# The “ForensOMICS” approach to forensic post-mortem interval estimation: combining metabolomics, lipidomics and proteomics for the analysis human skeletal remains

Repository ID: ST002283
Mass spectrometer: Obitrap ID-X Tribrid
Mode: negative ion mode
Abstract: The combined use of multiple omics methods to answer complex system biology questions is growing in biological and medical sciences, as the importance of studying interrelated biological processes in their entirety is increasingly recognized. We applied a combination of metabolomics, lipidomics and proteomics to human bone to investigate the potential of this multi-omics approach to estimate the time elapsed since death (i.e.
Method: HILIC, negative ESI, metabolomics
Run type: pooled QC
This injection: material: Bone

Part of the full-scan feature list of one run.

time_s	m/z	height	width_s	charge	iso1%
266	1025.605	5.2e4	5	1	75
266	761.554	5.1e4	10	-	-
266	507.367	1.5e5	6	1	36
266	1079.652	4.7e4	8	1	88
267	650.534	1.0e5	7	1	36
267	1053.632	5.9e4	6	1	69
267	657.448	5.0e4	10	-	-
267	667.476	2.0e5	13	-	-
267	669.491	1.4e5	15	1	42
267	459.325	1.3e5	5	1	34
267	684.467	1.1e5	19	-	-
267	397.367	9.1e4	23	1	31
267	686.482	5.6e4	17	-	-
267	495.415	4.8e4	5	1	34
270	651.482	9.9e4	20	1	51
270	776.573	6.1e4	31	-	-
270	804.605	1.5e5	27	-	-
270	1065.638	4.6e4	16	-	-
271	953.210	8.5e4	7	-	-
271	954.211	8.3e4	6	1	95
271	1049.631	5.8e4	8	1	66
273	1029.208	1.3e5	6	1	83
273	803.601	2.6e5	27	-	-
274	536.503	8.2e4	6	1	39
274	683.463	7.4e4	17	-	-
275	685.476	5.6e4	20	-	-
275	575.433	1.8e5	5	1	37
275	801.586	1.0e5	13	1	68
276	645.468	7.1e4	42	-	-
277	588.895	7.6e4	143	-	-
278	593.403	1.3e5	6	1	38
278	1039.621	7.3e4	9	1	50
278	765.585	9.7e4	10	1	49
278	453.393	9.7e4	6	1	38
278	712.498	8.0e4	20	1	49
280	781.580	4.7e4	19	1	64
280	522.321	1.0e5	6	1	31
280	619.307	1.0e5	6	1	47
281	710.482	1.2e5	20	1	44
283	677.497	1.2e5	19	1	41
